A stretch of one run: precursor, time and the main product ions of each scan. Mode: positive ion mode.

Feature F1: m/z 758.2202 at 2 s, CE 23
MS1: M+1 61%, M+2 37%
S >40%: 299.0613, 355.0695, 503.1063, 429.0885, 281.0511 | M 10-40%: 415.0366, 359.0285, 221.0848, 239.0950, 341.0182, 149.0451, 228.9672, 167.0562 | W <10%: 295.1041, 406.0243, 80.9480, 420.2689, 334.7720, 397.1776, 311.8507

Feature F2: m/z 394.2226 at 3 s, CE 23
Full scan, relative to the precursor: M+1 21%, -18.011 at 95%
S >40%: 88.9782, 228.9611, 386.3950, 292.7151

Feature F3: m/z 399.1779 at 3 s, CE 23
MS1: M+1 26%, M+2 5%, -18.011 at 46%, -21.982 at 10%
S >40%: 399.1774 | W <10%: 136.0380, 109.8709, 228.2892

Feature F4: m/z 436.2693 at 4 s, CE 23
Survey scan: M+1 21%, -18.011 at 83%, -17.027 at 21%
S >40%: 88.9782, 184.0041, 237.9381, 164.1494, 95.0444, 208.8114, 260.2171, 74.9106, 155.9118, 330.3816, 322.1848

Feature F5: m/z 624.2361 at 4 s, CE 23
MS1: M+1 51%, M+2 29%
S >40%: 552.5824, 263.9434, 609.5163, 207.1232, 606.4031, 566.0161, 312.8351, 88.9488

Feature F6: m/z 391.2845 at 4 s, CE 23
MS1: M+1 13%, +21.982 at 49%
S >40%: 202.0889, 214.9099, 245.8049, 99.9602, 131.8401, 150.8408, 233.1655, 56.9889

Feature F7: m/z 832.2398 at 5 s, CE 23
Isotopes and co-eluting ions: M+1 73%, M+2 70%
S >40%: 355.0699 | M 10-40%: 299.0618, 281.0519, 429.0906, 239.0952, 228.9666, 149.0452 | W <10%: 525.2384, 114.9264, 298.7533, 391.1569, 115.0102, 422.9637

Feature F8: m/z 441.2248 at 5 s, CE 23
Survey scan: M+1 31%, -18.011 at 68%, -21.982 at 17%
S >40%: 441.2239 | W <10%: 228.9638, 202.1454, 119.0206, 273.2982, 54.9545, 69.9891, 176.1598, 126.8977

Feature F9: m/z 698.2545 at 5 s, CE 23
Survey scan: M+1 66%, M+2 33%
S >40%: 228.9587, 547.3035, 316.1433, 542.2618

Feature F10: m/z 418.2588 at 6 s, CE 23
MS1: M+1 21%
S >40%: 228.9651, 55.9734, 223.8717, 138.0745, 204.2354, 110.1211, 52.9866, 317.2766, 180.7887, 103.9718

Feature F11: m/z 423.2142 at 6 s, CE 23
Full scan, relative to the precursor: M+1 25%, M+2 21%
S >40%: 423.2137 | W <10%: 228.9651, 69.8852, 172.9625, 97.1179

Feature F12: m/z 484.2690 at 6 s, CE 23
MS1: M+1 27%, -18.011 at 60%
S >40%: 484.2744 | M 10-40%: 88.9785, 228.9643, 130.8508, 277.1125, 83.0369, 182.2078, 184.2391

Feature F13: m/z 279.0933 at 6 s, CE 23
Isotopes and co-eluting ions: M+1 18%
S >40%: 279.0934 | W <10%: 58.9377, 205.9404, 251.1301

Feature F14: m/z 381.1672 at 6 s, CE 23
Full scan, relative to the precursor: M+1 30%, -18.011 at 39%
S >40%: 381.1671 | M 10-40%: 228.9608 | W <10%: 156.1346, 190.1378, 145.8710

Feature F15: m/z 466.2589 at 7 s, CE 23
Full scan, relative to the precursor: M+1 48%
S >40%: 202.0890, 228.9649, 75.0682, 165.9594, 431.4548, 137.1636, 164.1335, 54.8920, 284.9758

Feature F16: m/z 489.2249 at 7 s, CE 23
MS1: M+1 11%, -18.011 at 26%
S >40%: 489.2242 | M 10-40%: 228.9694 | W <10%: 62.9147, 443.3653, 176.0871, 123.0527, 205.9134

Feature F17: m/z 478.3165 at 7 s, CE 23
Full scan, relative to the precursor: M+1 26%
S >40%: 202.0890, 228.9637, 152.1116, 357.7267, 149.0905, 263.0089, 216.9421, 336.8718, 173.0984

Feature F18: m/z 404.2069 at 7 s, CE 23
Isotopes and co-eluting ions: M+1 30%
S >40%: 202.0890, 296.8163, 212.9134, 138.9949, 175.9257, 281.7064, 246.9334

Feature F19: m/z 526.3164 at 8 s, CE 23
S >40%: 228.9607, 141.9412, 137.8604, 157.0000, 150.8385, 222.2175, 126.1408

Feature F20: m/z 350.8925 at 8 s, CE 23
S >40%: 282.9048, 194.1880, 313.2719, 116.0522, 90.9767, 62.0272, 108.9354, 157.8213, 210.8517, 113.1529

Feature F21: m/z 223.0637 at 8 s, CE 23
S >40%: 223.0635 | M 10-40%: 207.0330, 213.2155, 107.0062, 113.0562

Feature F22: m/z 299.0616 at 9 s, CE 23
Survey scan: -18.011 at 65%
S >40%: 95.9884, 177.1679, 153.1465

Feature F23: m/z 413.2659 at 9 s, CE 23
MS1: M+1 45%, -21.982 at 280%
S >40%: 413.2659 | M 10-40%: 228.9704, 62.5275, 77.2486, 77.8449, 52.8502, 103.7842, 64.3197, 103.6739, 101.2556, 62.1474, 118.8554 | W <10%: 62.4707, 121.2149

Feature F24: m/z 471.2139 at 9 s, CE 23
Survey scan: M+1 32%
S >40%: 471.2145, 228.9708 | M 10-40%: 228.9564, 336.7885, 331.1554, 197.2390, 161.9320, 80.0664, 51.9045

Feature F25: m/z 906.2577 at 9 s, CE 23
S >40%: 429.0879, 202.0889, 898.8745, 537.1539, 110.8771, 548.5086, 267.1954, 289.3375

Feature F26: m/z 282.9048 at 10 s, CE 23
S >40%: 228.9664 | M 10-40%: 157.9340

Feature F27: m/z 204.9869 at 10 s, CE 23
S >40%: 204.9870 | M 10-40%: 88.9781, 107.9354, 138.1225, 127.9946, 113.1216

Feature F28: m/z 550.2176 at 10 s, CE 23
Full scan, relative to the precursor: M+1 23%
S >40%: 202.0890, 228.9699, 391.0412, 125.9013, 147.1847

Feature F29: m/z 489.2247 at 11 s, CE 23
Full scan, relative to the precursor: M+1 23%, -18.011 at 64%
S >40%: 228.9659, 84.0380, 372.9053, 59.0617, 458.5591, 406.1679, 350.6546, 459.3377, 166.1642, 280.9047

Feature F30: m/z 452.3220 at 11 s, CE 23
S >40%: 228.9703, 228.9578, 58.9503, 139.8471

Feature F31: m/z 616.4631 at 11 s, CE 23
S >40%: 202.0890, 192.7679, 289.1240, 291.8794, 296.1201, 417.3787

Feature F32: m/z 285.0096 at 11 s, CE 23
S >40%: 188.4780, 56.7697, 129.5297, 86.1279, 80.7106, 55.7641, 148.1844, 104.6238

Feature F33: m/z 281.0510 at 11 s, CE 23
S >40%: 281.0509, 228.9666 | M 10-40%: 72.0620, 69.0974

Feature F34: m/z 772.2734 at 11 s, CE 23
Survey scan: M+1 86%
S >40%: 254.8208, 390.7999, 98.9799, 432.2483, 280.8643, 538.7405

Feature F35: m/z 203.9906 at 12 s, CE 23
S >40%: 203.9907 | M 10-40%: 65.9177

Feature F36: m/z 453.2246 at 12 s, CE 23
S >40%: 228.9624, 453.2266 | M 10-40%: 288.7997, 368.1265, 183.0764, 97.0006

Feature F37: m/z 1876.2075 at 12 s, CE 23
S >40%: 228.9654 | M 10-40%: 1858.9764, 751.0540, 1635.2722, 316.7718, 1108.6062, 314.5505, 471.0966, 219.1255, 477.0885, 386.7539, 257.8118

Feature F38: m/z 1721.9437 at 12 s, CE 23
S >40%: 228.9703 | M 10-40%: 1072.2452, 1618.1958, 315.4615, 414.6726, 172.8406, 823.2969, 1219.3523, 503.2184, 440.8084, 274.1919, 520.7931, 690.8397, 222.2358

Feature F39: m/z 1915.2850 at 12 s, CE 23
S >40%: 353.1900, 153.6221, 421.6137, 857.1573

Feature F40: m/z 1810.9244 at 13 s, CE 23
S >40%: 228.9722, 274.8687, 339.5049, 414.0707, 1136.6940, 1155.4392, 155.4200, 210.8848, 152.9623

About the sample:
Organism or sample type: Homo sapiens
Instrument: Thermo Orbitrap Exploris 240
Preparation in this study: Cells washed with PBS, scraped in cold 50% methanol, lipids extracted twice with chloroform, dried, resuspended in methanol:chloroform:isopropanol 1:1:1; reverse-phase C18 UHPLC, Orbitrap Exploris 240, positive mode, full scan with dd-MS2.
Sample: time: 48 hours post infection; strain: HFF-hTERT fibroblasts; material: cultured fibroblast cells; treatment: mock infection; chromatography: Reversed phase; Phenomenex Kinetex C18 (100 x 2.1mm,2.6um)
Study: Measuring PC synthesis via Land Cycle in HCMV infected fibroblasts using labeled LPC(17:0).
